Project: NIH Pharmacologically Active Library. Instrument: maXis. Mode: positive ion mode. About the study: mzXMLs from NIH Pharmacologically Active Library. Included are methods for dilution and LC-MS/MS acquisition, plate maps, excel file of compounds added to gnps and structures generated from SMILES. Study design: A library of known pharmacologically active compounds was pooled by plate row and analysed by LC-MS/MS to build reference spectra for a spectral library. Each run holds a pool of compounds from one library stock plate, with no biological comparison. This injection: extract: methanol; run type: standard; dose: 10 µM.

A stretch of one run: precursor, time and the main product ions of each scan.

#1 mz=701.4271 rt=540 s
701.435=3936
665.601=1927
646.376=2208
645.368=2169
600.648=1647
383.128=2008
362.919=2852
359.028=1727
349.111=1807
343.260=1847
321.870=1968
285.004=2208
265.979=1968
226.953=10000
207.033=1807
185.112=1647
175.036=1968
158.964=5503
130.155=1727
129.992=1807
125.090=1647
122.101=1687

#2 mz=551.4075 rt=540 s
551.412=9141
548.327=2944
341.213=2883
329.311=2639
301.150=2822
299.348=3130
298.350=10000
291.159=2944
285.273=2700
274.264=2454
266.148=3313
240.163=2639
239.143=2700
235.244=2515
228.956=2822
214.131=3005
196.108=2700
195.111=2454
159.116=4050
129.038=3066
122.098=4172
107.085=3130

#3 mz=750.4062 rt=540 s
748.472=647
734.610=828
712.382=1798
711.379=4102
710.376=5591
709.376=10000
697.612=621
696.353=802
695.332=1888
694.353=1061
693.466=647
693.338=1333
653.293=1125
638.473=673
575.321=634
471.141=764
447.151=1035
438.281=634
416.260=621
219.125=647
218.919=647
209.127=906

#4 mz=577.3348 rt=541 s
577.337=4009
575.424=2267
575.371=4373
574.543=2874
536.402=2551
528.480=2186
411.170=2712
410.148=6274
409.144=2996
384.943=2064
375.281=2106
242.957=7046
240.958=10000
224.940=1821
222.950=1943
186.942=1781
174.126=2267
170.936=3765
168.936=5264
140.076=1821
119.021=2106
46.945=2106

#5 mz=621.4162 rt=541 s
621.410=8853
581.333=3838
580.345=1813
579.334=4592
578.332=2266
577.333=5620
454.218=2778
419.360=1602
411.145=5439
410.155=3596
409.142=3020
242.954=8247
240.961=10000
226.948=2386
222.946=2871
200.954=1692
188.952=2417
187.955=2839
170.931=3445
168.934=2206
147.119=1602
94.066=1571

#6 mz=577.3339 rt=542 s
575.526=2186
575.375=2007
574.944=1649
537.415=1864
535.398=1685
412.171=2186
411.822=1827
411.152=3477
409.139=5342
296.324=1649
293.109=1971
285.088=1649
282.281=1649
242.956=6558
242.805=1899
241.962=2688
240.958=10000
196.943=2222
170.935=3547
168.937=1971
141.941=1792
100.000=1757

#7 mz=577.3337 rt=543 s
577.333=3972
575.397=2612
539.422=1444
452.258=1222
412.149=1417
411.144=3223
410.147=2222
409.145=6807
402.277=1250
374.291=1278
350.802=1500
348.238=1333
297.312=1222
287.152=1278
282.146=1250
243.205=1417
242.958=4639
242.901=1500
240.957=10000
222.946=1639
186.952=1472
168.936=3110

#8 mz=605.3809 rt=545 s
603.500=1476
603.380=1414
602.542=1353
602.483=922
565.548=942
561.400=861
540.404=1107
539.393=1455
538.396=6333
537.400=10000
440.363=881
409.809=901
369.206=1229
365.320=840
365.228=1004
327.238=840
287.146=820
186.988=1434
158.960=840
129.985=1066
103.022=1107
94.060=901

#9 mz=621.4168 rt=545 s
621.420=5063
581.336=2394
580.325=2507
579.332=5117
578.332=4343
577.339=4868
412.138=1213
411.142=4656
410.143=1311
409.136=5640
331.105=1066
243.961=2559
242.955=10000
241.964=1361
240.959=9263
222.948=1869
219.007=1066
196.947=1066
194.916=1426
187.953=1082
170.938=1426
168.936=3032

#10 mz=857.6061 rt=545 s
855.610=1467
855.553=1682
853.484=1406
813.580=1499
811.559=1376
758.012=1223
757.514=3486
756.497=4863
755.503=10000
721.507=1254
663.446=1315
577.720=1284
561.338=1193
537.382=1682
498.362=1406
389.860=1499
355.072=1560
338.179=1193
243.134=2355
226.951=2080
200.159=1254
148.135=1467

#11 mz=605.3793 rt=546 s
603.396=1274
602.504=646
590.070=916
581.429=969
566.433=1185
545.364=592
540.388=1221
539.404=1687
538.392=2406
537.391=10000
523.878=610
462.328=844
439.683=880
433.383=575
418.025=575
356.367=736
354.419=700
227.119=898
197.032=1005
129.990=646
108.080=592
95.063=736

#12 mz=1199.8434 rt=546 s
687.445=439
686.432=1525
686.293=423
685.433=3613
540.402=472
539.389=845
538.394=4500
537.913=497
537.390=10000
481.865=423

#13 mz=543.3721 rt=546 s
541.393=6216
540.392=10000
405.112=3215
330.091=3713
329.104=4644
306.183=3357
275.052=3643
232.991=3643
230.993=3286
228.191=3215
218.997=3428
210.980=3572
194.967=3713
188.991=3428
182.945=3999
180.945=5928
164.932=3572
162.960=3357
162.934=3428
136.935=3501
130.965=4214
107.085=3787

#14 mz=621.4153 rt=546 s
621.412=4419
619.453=1069
581.328=1257
580.329=1588
579.329=4277
578.335=3145
577.322=3396
412.150=2091
411.145=4844
409.142=2013
331.126=1195
331.099=1211
277.053=1242
243.964=1431
242.956=10000
241.961=2627
240.957=9731
224.946=1462
222.946=1163
188.950=1273
170.935=3145
168.937=3271

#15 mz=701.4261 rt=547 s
701.420=10000
687.441=5425
685.454=5532
685.287=4893
665.342=4893
664.323=5532
539.370=5640
538.393=7236
537.390=4893
495.292=5532
480.778=5532
467.250=4680
443.292=4680
434.398=5107
355.151=5425
305.149=5425
243.127=6064
235.003=4788
226.956=7236
214.152=5000
207.026=5107
191.082=4788

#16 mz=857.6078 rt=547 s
855.551=1666
855.246=1855
855.025=1628
757.486=1970
756.512=6060
755.499=10000
732.443=1666
727.511=3523
641.917=1704
592.437=2046
587.390=1628
463.313=1591
362.025=1855
343.144=2576
339.208=1628
329.213=1628
273.253=1855
265.168=1704
243.128=2842
177.114=1855
162.031=1591
129.983=1742

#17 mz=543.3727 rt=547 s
541.404=5654
540.392=10000
505.322=3767
393.381=3840
331.109=6450
329.108=6885
323.239=5723
245.011=3840
234.954=9277
222.983=5073
220.990=6958
219.002=4927
216.975=5508
198.872=3984
192.945=4058
183.038=5869
182.945=5654
180.948=7607
172.999=3984
168.934=3840
162.979=4348
133.099=5508

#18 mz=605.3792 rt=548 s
605.381=1970
603.412=1678
602.537=1265
540.383=876
539.384=3625
538.397=4429
537.396=10000
536.799=779
497.971=1362
492.912=827
483.751=1533
401.371=876
369.208=1192
347.158=1046
346.154=900
331.090=1022
303.722=974
280.153=827
266.034=1192
182.939=974
171.137=1022
133.101=900

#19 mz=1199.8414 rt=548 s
686.437=705
685.434=1996
664.457=651
539.396=818
538.396=2861
537.392=10000

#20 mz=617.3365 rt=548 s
579.327=2969
578.336=2939
577.332=6387
411.146=1389
410.146=2397
409.146=4138
331.103=1068
329.114=2266
247.023=1228
242.954=4270
241.958=1827
240.958=10000
222.992=1257
222.951=1798
218.991=1331
202.971=1140
186.948=1622
182.945=1213
180.944=1096
170.933=1710
168.938=1155
162.931=1506

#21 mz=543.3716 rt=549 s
541.411=4241
540.389=3718
524.512=3088
331.107=3037
329.100=9214
275.057=3350
252.963=3560
247.024=4292
233.024=3088
230.997=3718
222.990=3350
222.970=3926
220.973=4973
216.982=4763
203.970=3718
182.942=3718
180.944=6963
178.929=3821
166.935=2983
164.931=4922
162.938=10000
110.109=3665

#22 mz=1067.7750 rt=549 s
1065.923=860
555.362=2240
554.416=2859
554.363=1639
553.847=880
553.368=10000
551.405=1160
540.374=860
538.390=2800
537.394=4500
497.607=920
435.981=1060
388.156=900
369.352=880
317.312=980
313.180=1620
301.230=880
216.927=880
202.971=900
172.120=980
123.116=880
115.020=860

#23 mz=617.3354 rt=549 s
580.326=1377
579.331=2864
578.335=2152
577.331=5996
411.148=1202
410.145=1187
409.146=4287
331.117=1898
331.108=1693
329.107=2325
275.055=1266
242.958=3655
240.960=10000
220.992=1425
219.004=1598
218.977=2216
208.982=1282
202.974=1361
168.936=2484
162.935=5063
146.947=1566
134.938=1202

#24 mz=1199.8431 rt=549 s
686.436=619
685.433=1797
541.391=563
539.394=1578
538.395=3833
537.393=10000

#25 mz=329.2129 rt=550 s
287.056=3901
274.044=3652
230.994=3445
222.976=5020
220.984=2947
218.990=3445
216.983=3320
182.940=2905
181.055=3071
180.947=9712
174.985=3403
164.932=6597
162.935=10000
160.977=3403
159.033=2822
146.930=2615
144.933=3320
136.935=4565
134.939=7803
119.931=2573
118.925=3777
92.907=3569

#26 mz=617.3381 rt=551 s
579.335=2849
578.329=1487
577.333=6230
411.146=2318
409.147=4319
403.148=1487
329.105=1735
301.082=1398
243.960=1504
242.954=3132
240.959=10000
222.952=1504
216.984=1398
204.960=1345
202.965=1964
186.947=1451
182.942=2053
181.049=1345
180.944=2035
164.932=4885
162.933=2512
158.975=1593

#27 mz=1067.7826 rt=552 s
556.381=1080
555.372=1906
554.371=3621
553.870=635
553.369=10000
552.887=762
551.433=902
551.411=673
551.368=584
544.374=889
543.873=648
538.398=1855
537.394=3521
506.213=724
471.778=623
453.860=712
421.364=584
313.179=2185
263.201=584
163.105=572
143.016=1259
105.005=826

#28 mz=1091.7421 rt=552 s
581.335=918
580.323=1299
579.333=4456
578.338=3794
577.902=402
577.415=459
577.333=10000
538.398=466
537.394=954
527.040=409
412.132=466
411.148=2159
410.143=1011
409.144=3098
385.303=402
265.736=438
242.957=1478
240.957=3049
225.981=416
222.960=423
217.088=423

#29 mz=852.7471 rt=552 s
807.985=1785
538.386=1388
537.395=1870
513.218=1304
337.113=1246
329.211=1813
329.098=1246
319.934=1190
285.021=1304
271.828=1274
268.266=1558
224.893=1190
170.788=1190
161.027=1445
145.020=1246
144.024=1699
143.016=10000
142.941=1274
119.015=1246
115.021=2578
111.123=1954
106.997=1218

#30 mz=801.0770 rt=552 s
752.360=4978
751.355=6265
750.355=4756
749.355=7778
679.336=4666
677.342=10000
545.366=5820
544.887=7202
544.371=9243
543.873=9556
543.364=4443
538.388=4534
537.392=4712
460.273=6489
459.276=8887
375.180=6089
331.111=4443
330.107=4133
329.109=9868
204.958=4133
202.965=3911
184.936=3955

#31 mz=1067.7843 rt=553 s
643.351=573
555.381=844
554.372=4390
553.864=1254
553.373=10000
553.266=735
552.892=973
552.366=616
551.877=865
551.402=1179
545.362=714
544.363=605
539.395=562
537.389=1946
384.186=649
375.397=616
314.185=941
313.177=3298
253.962=540
216.918=573
143.017=724
138.137=573

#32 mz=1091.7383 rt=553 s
581.327=566
580.334=927
579.332=4468
578.335=2128
577.332=10000
538.382=429
537.385=547
412.148=1021
411.143=1108
410.146=1133
409.145=3093
242.959=865
241.965=411
240.958=1973
181.118=404

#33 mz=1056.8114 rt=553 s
540.395=1081
539.395=4426
538.397=8999
537.393=10000

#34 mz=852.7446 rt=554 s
809.010=1821
755.496=3684
589.017=1781
380.749=1660
373.160=1821
341.334=1700
339.345=1821
338.339=2469
333.870=1903
330.209=1821
329.212=2915
325.199=1821
309.122=1863
304.934=1821
283.736=1620
264.206=1741
240.222=1984
219.007=1620
161.025=1620
145.012=1781
143.016=10000
53.942=2590

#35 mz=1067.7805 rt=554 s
572.318=814
557.516=1127
556.381=1033
555.366=2363
554.380=3787
553.378=9404
552.856=1283
552.372=1190
551.875=1409
551.417=1127
544.883=1064
538.398=1205
537.395=3677
381.713=970
333.114=861
322.728=892
315.176=1158
314.186=1705
313.178=10000
163.937=861
144.019=798
69.993=814

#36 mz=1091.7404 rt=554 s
580.333=1940
579.334=6094
578.340=4067
577.413=562
577.333=10000
537.390=843
413.151=515
412.148=609
411.145=1538
410.157=923
409.146=2495
242.958=1786
240.958=1639

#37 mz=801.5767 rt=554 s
752.360=6191
751.371=9224
751.355=5356
751.341=8838
750.361=8130
749.353=5288
677.341=6646
544.864=7354
544.362=6450
543.868=7227
543.357=6387
538.393=6709
509.154=10000
459.776=5161
459.285=9482
405.140=5547
329.106=9678
219.003=5161
218.977=5483
204.985=5161
180.950=7808
162.936=5288

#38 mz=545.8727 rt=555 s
329.110=6445
275.052=3667
247.027=3057
245.015=3057
231.000=6665
223.978=3389
219.001=7002
218.980=4277
216.981=3223
214.947=3000
206.984=3279
204.984=3110
196.955=3279
192.937=3167
190.969=3000
182.939=5000
180.945=8721
163.926=3667
162.933=10000
136.939=4666
134.939=3223
78.107=3223

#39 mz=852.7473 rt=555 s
808.982=2673
807.998=3088
755.501=3411
574.668=2212
545.862=2120
537.391=2534
459.270=2120
338.333=2856
337.210=2166
330.222=1890
329.220=4978
291.081=2028
219.223=1890
201.013=1981
189.920=2489
162.029=1981
161.027=1890
144.019=2903
143.015=10000
125.099=2627
115.023=2443
49.041=2627

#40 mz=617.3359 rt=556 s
579.333=1910
578.319=2781
577.334=3708
569.321=2472
409.147=4607
331.113=2023
329.108=4214
288.060=2051
247.011=2247
242.957=3765
241.956=2668
240.960=10000
232.996=3877
230.999=2219
222.978=1910
222.948=2275
218.998=1882
217.987=2642
216.981=1995
186.947=2275
180.942=2023
168.942=3174

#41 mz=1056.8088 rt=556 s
540.394=1157
539.395=4368
538.396=10000
537.394=9561

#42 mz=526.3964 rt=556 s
477.191=2500
476.216=2659
475.200=4414
441.218=4043
388.220=2874
381.033=2659
369.195=4043
333.198=3137
307.016=3137
299.154=2340
297.173=2874
237.023=4521
228.992=2340
224.920=2500
219.018=4309
202.019=2979
201.007=10000
183.988=2554
182.998=5693
175.147=2446
133.032=2446
128.986=3936

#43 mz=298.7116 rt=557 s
254.981=1763
234.995=6294
219.017=4280
216.985=6079
211.005=1655
203.908=1763
202.013=3167
201.008=3022
189.807=1691
183.992=1798
162.974=3274
147.999=1619
144.965=10000
137.964=1763
130.985=3022
128.984=2230
126.952=5825
112.965=3130
110.977=2158
104.002=3596
85.046=1726
70.973=1691

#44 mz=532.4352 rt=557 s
491.168=1626
419.165=1383
404.210=1359
404.181=1407
403.180=5415
386.166=1771
385.171=10000
383.149=1554
253.002=4004
234.996=4126
216.984=7231
216.936=1359
205.246=1530
198.976=1505
166.087=1407
162.974=1967
144.993=1335
144.965=2937
144.017=1530
143.014=3398
105.002=3521
95.010=1335

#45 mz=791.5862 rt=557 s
732.413=3210
731.381=3708
599.362=1827
537.384=2480
535.882=2428
535.381=6060
534.880=5171
534.379=10000
534.321=1985
451.297=7339
450.790=4910
450.289=8486
404.188=2089
403.181=4360
389.160=1906
386.174=1619
385.172=8433
366.696=3054
366.196=4595
282.110=2507
234.994=1775
216.983=4805

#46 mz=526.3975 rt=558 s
475.190=5952
441.219=4275
407.213=4199
405.221=5879
389.186=4199
388.214=3970
387.213=4121
370.202=6411
369.187=8550
273.028=4199
243.162=6182
238.034=4045
237.029=5342
221.011=7402
219.015=6719
205.015=4275
202.008=6948
201.010=10000
198.977=3740
182.994=9238
146.993=10000
119.839=3894

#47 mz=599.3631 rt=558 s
599.361=3901
403.180=4231
387.175=1622
386.183=1499
385.173=6079
359.151=1746
256.993=1150
253.006=1560
235.999=1088
234.996=4023
218.981=1602
216.983=10000
214.919=1088
198.974=3162
194.004=1212
187.160=1129
180.982=2135
162.971=2321
145.973=1088
144.962=1273
126.951=1683
86.094=1150

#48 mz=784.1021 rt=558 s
716.393=7207
715.395=7866
644.390=3750
643.388=4927
622.417=4043
599.353=6616
571.285=4485
543.711=4265
535.900=3604
527.909=8311
527.410=10000
526.896=8237
526.396=7207
472.302=3896
444.311=3970
443.304=3604
442.793=4043
441.206=3896
359.696=4558
344.877=5664
328.138=3677
308.017=3677

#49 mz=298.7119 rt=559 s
236.997=2603
234.991=7397
219.020=9849
218.982=3113
217.986=3774
216.983=8213
201.006=7549
198.971=4795
180.984=3674
164.118=2449
162.969=5459
158.927=4336
146.994=2805
146.955=3826
144.958=10000
140.914=5610
128.985=4949
126.954=3726
120.926=2603
111.982=2500
110.975=8774
81.112=2908

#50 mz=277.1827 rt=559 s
259.151=2532
241.909=3354
223.135=2722
222.090=2786
218.122=3354
217.995=2659
214.023=2786
198.971=5825
193.073=2659
180.983=2595
180.893=3037
164.968=3418
162.971=6011
149.132=2849
145.967=3354
144.964=10000
130.949=2786
128.950=3291
126.948=2468
121.025=2468
111.974=5000
77.003=3418

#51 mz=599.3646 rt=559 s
599.364=4480
421.194=1647
404.186=2083
403.178=5303
387.176=2639
386.167=3367
385.169=10000
355.038=1307
261.175=2009
253.005=4043
239.030=1211
234.991=8159
217.980=1985
216.983=8306
214.922=1792
198.976=1913
162.974=3027
146.952=1792
144.962=6611
118.991=1235
110.972=1211
93.067=1235

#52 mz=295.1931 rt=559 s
292.836=2142
253.009=2421
234.990=4126
225.141=1707
216.984=5835
214.919=1707
204.928=2063
201.009=1786
200.007=1945
198.974=5557
183.065=1984
182.998=1746
170.929=2024
162.975=2142
147.002=2898
144.964=10000
140.915=4524
130.933=3333
130.076=1865
127.957=1746
126.950=5000
112.905=2063

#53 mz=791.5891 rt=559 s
731.392=3210
659.365=2114
599.357=3374
564.207=2642
535.383=4023
534.882=10000
534.382=8213
451.279=2195
450.797=4390
450.290=5449
414.796=2032
386.167=2561
385.169=6382
376.813=2236
366.701=4836
366.199=6138
304.694=2277
290.057=2032
234.995=3496
233.073=2317
232.921=2683
144.961=2114

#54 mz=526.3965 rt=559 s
498.509=5981
467.237=4102
405.220=6323
387.197=4358
384.252=4102
359.722=4614
332.033=4016
328.199=4016
307.030=4102
270.795=4187
255.941=4102
255.012=4443
222.019=3931
219.021=4700
214.921=4016
203.013=4102
201.999=6323
201.007=10000
146.998=4614
144.964=6152
128.988=4956
123.121=4358

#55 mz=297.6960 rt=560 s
236.966=1837
234.994=3887
232.934=1873
220.970=1873
218.978=3323
216.986=4629
201.003=2651
198.974=2615
197.099=1873
170.926=1802
162.979=4558
158.928=4700
148.967=2191
146.992=1731
145.969=1943
144.961=10000
140.917=3816
126.953=8232
119.876=1943
110.974=4382
95.996=1766
95.004=2085

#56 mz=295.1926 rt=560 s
253.006=2644
234.992=9541
232.924=3047
224.917=3162
216.986=10000
214.915=5630
202.869=3276
202.149=2585
198.980=4597
198.942=2874
186.932=2988
185.776=2471
171.033=2874
162.970=6782
158.927=6724
145.962=2759
144.963=9771
140.918=3850
131.031=2644
126.952=6895
115.004=2529
96.931=2700

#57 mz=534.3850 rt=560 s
501.174=2417
468.365=2291
405.190=2125
404.191=6377
403.180=5332
387.169=2917
386.167=7207
385.169=10000
369.205=2625
253.004=2084
236.989=3625
234.993=7456
216.984=9458
214.919=3792
180.989=2084
176.006=2125
164.971=2042
162.974=2625
143.016=4583
126.945=2208
110.038=2084
94.960=2250

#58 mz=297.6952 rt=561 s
250.925=4536
235.000=5464
233.937=2622
232.929=4646
226.123=3333
216.984=9834
201.008=4700
198.974=6011
176.936=2732
162.973=4700
158.930=7485
145.964=3662
144.961=10000
129.987=2458
128.986=2458
128.943=2788
126.954=9019
112.991=2896
110.974=6724
94.999=2732
67.993=2515
48.933=2788

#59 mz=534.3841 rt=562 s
530.243=2291
519.310=3230
500.680=3020
447.130=2240
404.199=2344
403.181=5054
385.169=10000
379.914=2448
379.821=2448
304.774=2240
279.198=3281
247.936=2605
232.924=2605
216.985=5469
198.977=2291
162.971=4739
162.024=2240
158.925=2761
112.098=2864
107.003=2864
105.003=2448
89.009=2969

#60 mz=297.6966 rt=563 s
259.164=3037
250.935=3228
234.991=7280
214.918=3418
201.008=2849
198.973=2849
189.859=2974
182.966=2786
180.995=2849
173.153=3228
172.209=2974
162.973=5381
158.928=10000
156.904=2722
151.903=3291
146.989=3228
144.962=6138
130.939=2786
127.960=2786
126.951=6963
116.110=2786
64.057=3037

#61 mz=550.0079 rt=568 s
476.328=4922
436.741=3672
433.936=3516
396.490=4141
395.476=3359
349.029=3750
347.818=3750
331.811=4453
327.965=3906
321.928=3828
268.921=3750
247.936=3672
216.941=3359
214.921=7344
202.917=4609
194.945=3828
185.942=3359
166.933=3906
115.959=10000
113.960=3438
102.097=3984
53.069=3828

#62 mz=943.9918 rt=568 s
943.987=10000
922.018=3931
815.538=3162
805.289=3076
778.978=3162
760.859=3589
760.573=3503
753.607=3589
719.573=4700
682.238=3333
670.019=3931
654.199=3503
643.648=4785
624.205=2649
530.298=3076
411.030=3589
402.748=3247
382.794=4529
330.938=3589
329.105=4956
197.090=2563
178.947=4187

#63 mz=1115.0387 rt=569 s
1028.317=1433
993.275=1362
721.453=1757
612.988=1971
303.327=1255
204.027=1219
198.036=1326
197.030=1398
196.031=4661
195.034=3010
194.034=10000
193.940=1362
193.071=1613
193.018=1433
191.999=1433
186.879=2401
181.040=1720
176.029=1398
170.851=1362
165.001=1613
116.071=1290
62.910=1470
